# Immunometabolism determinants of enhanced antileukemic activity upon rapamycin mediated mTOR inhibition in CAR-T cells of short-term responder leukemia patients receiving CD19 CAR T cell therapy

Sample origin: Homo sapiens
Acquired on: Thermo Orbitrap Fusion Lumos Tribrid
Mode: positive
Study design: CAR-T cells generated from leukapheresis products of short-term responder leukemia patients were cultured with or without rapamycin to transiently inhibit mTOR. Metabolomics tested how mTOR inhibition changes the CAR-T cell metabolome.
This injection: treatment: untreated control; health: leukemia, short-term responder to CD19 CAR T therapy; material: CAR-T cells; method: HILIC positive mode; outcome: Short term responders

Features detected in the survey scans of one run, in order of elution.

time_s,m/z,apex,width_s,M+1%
484,124.9998,4.0e5,4,-
484,436.3549,4.0e5,4,-
484,286.0730,3.4e5,10,-
484,197.1284,1.6e5,40,-
484,86.0964,1.4e6,19,-
484,125.1073,7.5e5,4,-
484,434.3394,5.3e5,4,-
484,95.0603,5.0e5,6,-
484,371.2645,4.3e5,5,66
484,508.3758,3.2e5,6,-
484,343.2955,2.6e5,10,-
484,509.3798,1.9e5,2,-
484,391.7778,1.7e5,4,65
484,196.1808,1.7e5,23,-
484,240.2323,1.6e5,12,-
484,87.0917,1.6e5,43,-
484,157.1335,1.4e5,30,-
486,178.1228,1.7e5,27,-
487,130.1590,8.2e5,11,-
487,125.1073,7.0e5,11,-
487,112.0505,4.7e5,3,-
488,81.0447,8.0e5,3,-
488,480.3447,2.8e5,6,-
489,124.0869,5.4e5,11,-
489,238.0977,1.4e5,20,-
489,269.9662,2.2e5,22,-
489,123.0804,1.3e5,11,-
490,119.1259,5.7e5,11,-
490,115.1229,3.2e5,18,-
490,466.3654,1.7e5,4,-
490,544.3394,1.5e5,4,45
491,262.0857,3.6e5,27,-
491,101.1073,3.4e5,4,-
491,494.3603,3.1e5,5,33
492,112.0505,1.2e6,7,4
493,286.1512,8.7e5,6,11
493,261.0779,2.8e5,24,-
493,228.0980,1.8e5,6,-
493,81.0447,8.1e5,10,-
494,75.0997,3.1e5,6,-
496,243.1123,5.7e5,9,8
497,119.1260,4.1e5,10,-
497,101.1073,3.9e5,12,-
497,522.3552,9.3e5,4,29
498,124.0869,4.7e5,11,-
498,510.3551,1.4e5,4,42
499,130.1590,6.2e5,4,-
499,267.9680,2.5e5,22,-
499,466.3290,2.8e5,5,26
500,182.1652,3.8e5,7,-
500,510.3916,2.8e5,4,31
500,234.1966,1.6e5,25,-
500,122.0964,3.3e5,5,-
501,81.0447,6.7e5,2,-
501,299.0104,3.7e5,46,-
501,247.1667,3.6e5,34,14
501,300.2780,2.3e5,4,-
501,508.3759,1.4e5,4,-
501,241.2038,6.0e5,14,34
501,481.3999,4.7e5,9,44
501,502.2927,2.3e5,4,35
502,130.1590,5.6e5,14,-
502,322.1545,3.8e5,11,13
502,92.0369,3.2e5,16,-
502,284.1389,1.3e5,8,-
503,482.3604,5.1e5,4,28
503,95.0604,3.5e5,17,-
503,438.2980,2.9e5,4,32
503,118.0863,1.6e5,34,-
505,237.0905,1.8e5,10,-
505,81.0447,6.9e5,5,-
505,125.1073,5.9e5,15,-
505,264.1014,4.1e5,39,-
505,152.0473,1.7e5,34,-
505,236.1759,1.5e5,12,-
506,95.0603,3.5e5,7,-
506,117.1135,2.0e5,5,-
507,158.1539,1.5e6,5,11
508,836.5427,2.6e5,5,60
508,652.5382,1.8e5,4,-
508,840.5731,1.8e5,5,55
509,887.5628,6.6e5,5,50
509,653.5499,5.8e5,5,35
509,655.5653,5.5e5,5,39
509,482.3241,3.4e5,5,34
509,838.5570,3.3e5,5,40
509,885.5473,1.3e5,5,-
509,118.1226,1.5e6,2,-
509,625.5190,9.8e5,5,47
509,651.5347,2.6e5,5,-
509,148.1139,1.6e5,3,-
510,814.5579,2.9e5,6,52
510,341.3049,2.4e5,6,26
510,889.5759,2.4e5,5,51
510,812.5425,1.9e5,8,56
510,816.5724,1.6e5,17,-
511,170.1288,4.2e5,40,-
511,778.5586,4.1e5,5,53
511,599.5036,3.9e5,5,40
511,73.0760,3.6e5,5,-
511,788.5431,2.6e5,5,44
512,124.0869,5.9e5,9,-
512,106.0861,2.8e5,14,-
512,632.5687,2.1e5,5,38
513,327.1413,1.6e6,5,15
513,291.0703,5.3e5,4,-
513,129.1021,4.4e5,2,11
513,95.0603,3.2e5,4,-
513,265.1773,3.1e5,14,-
513,880.5898,2.8e5,5,62
513,601.5188,2.5e5,5,62
513,882.6042,2.3e5,4,49
513,267.2068,2.2e5,8,-
513,138.0427,1.7e5,4,-
513,603.5349,1.6e6,5,43
513,790.5586,1.5e6,5,47
513,125.1073,6.8e5,5,-
513,117.1134,3.6e5,2,-
513,377.1455,2.8e5,3,-
513,762.5274,2.8e5,4,44
513,153.0903,1.6e5,2,-
513,591.5347,1.3e5,4,-
514,577.5188,8.1e5,5,45
514,124.0869,6.8e5,9,7
514,81.0447,6.0e5,21,7
514,575.5033,3.2e5,4,34
514,156.9840,3.0e5,4,-
514,251.0697,2.3e5,11,-
514,392.2464,1.5e5,31,-
516,85.0760,1.1e6,3,5
516,105.1107,2.9e5,7,-
517,86.0964,3.6e5,3,7
519,86.0964,3.9e5,2,7
519,121.9661,2.6e5,2,-
521,86.0964,3.5e5,5,-
521,106.0862,2.1e5,2,-
522,121.9661,3.9e5,2,-
522,125.1073,2.9e5,4,-
522,391.0535,1.5e5,11,-
523,338.0504,7.5e5,10,-
523,552.0601,3.2e5,12,-
523,444.0566,2.0e5,10,-
523,393.0506,1.7e5,11,-
523,721.0543,1.4e5,10,-
523,283.0501,4.8e5,10,-
523,551.0617,2.4e5,13,-
523,339.0486,2.3e5,11,-
524,177.0436,1.1e6,10,-
524,179.0406,1.1e6,10,-
524,289.0413,1.7e5,9,-
525,717.0605,1.1e6,10,6
525,709.0725,1.0e6,10,10
525,285.0471,7.4e5,9,-
525,340.0473,5.9e5,11,-
525,287.0442,4.5e5,11,-
525,120.9821,4.2e5,5,-
525,181.0377,3.5e5,10,-
525,336.0533,3.1e5,10,-
525,553.0587,3.0e5,11,-
525,122.0964,2.7e5,10,-
525,554.0569,2.6e5,13,-
525,123.9643,2.5e5,7,-
525,446.0537,2.4e5,10,45
525,707.0754,2.4e5,10,-
525,499.0569,1.9e5,10,-
525,103.1311,1.7e5,3,-
525,501.0538,1.4e5,9,-
525,365.5502,1.4e5,13,-
525,366.5488,1.4e5,10,-
525,605.0635,1.4e5,8,-
525,364.5517,1.3e5,11,-
525,342.0443,2.2e5,10,-
525,555.0553,1.7e5,11,55
526,144.9879,2.0e5,9,-
528,120.9821,4.5e5,15,-
528,111.0552,8.9e5,4,-
528,121.9661,7.7e5,9,-
528,123.9643,3.5e5,4,-
528,105.9535,3.2e5,16,-
528,122.9803,2.1e5,22,-
528,145.9792,1.6e5,15,-
529,182.0482,2.0e5,4,-
529,166.0863,1.6e5,6,-
529,663.4533,2.2e5,15,51
530,158.1539,1.1e6,6,11
530,111.0553,1.0e6,2,7
530,125.1073,9.5e5,8,9
530,124.0869,8.8e5,5,7
530,152.0706,6.8e5,6,9
530,170.1288,6.2e5,5,9
530,129.1022,5.4e5,7,10
530,156.1131,3.0e5,6,-
530,97.0760,2.8e5,27,-
530,92.0369,2.4e5,9,-
530,73.0760,2.3e5,6,-
530,197.1285,2.0e5,5,-
530,211.1441,1.9e5,7,-
530,144.1133,1.9e5,7,-
530,111.0917,1.9e5,11,-
530,149.1073,1.9e5,3,-
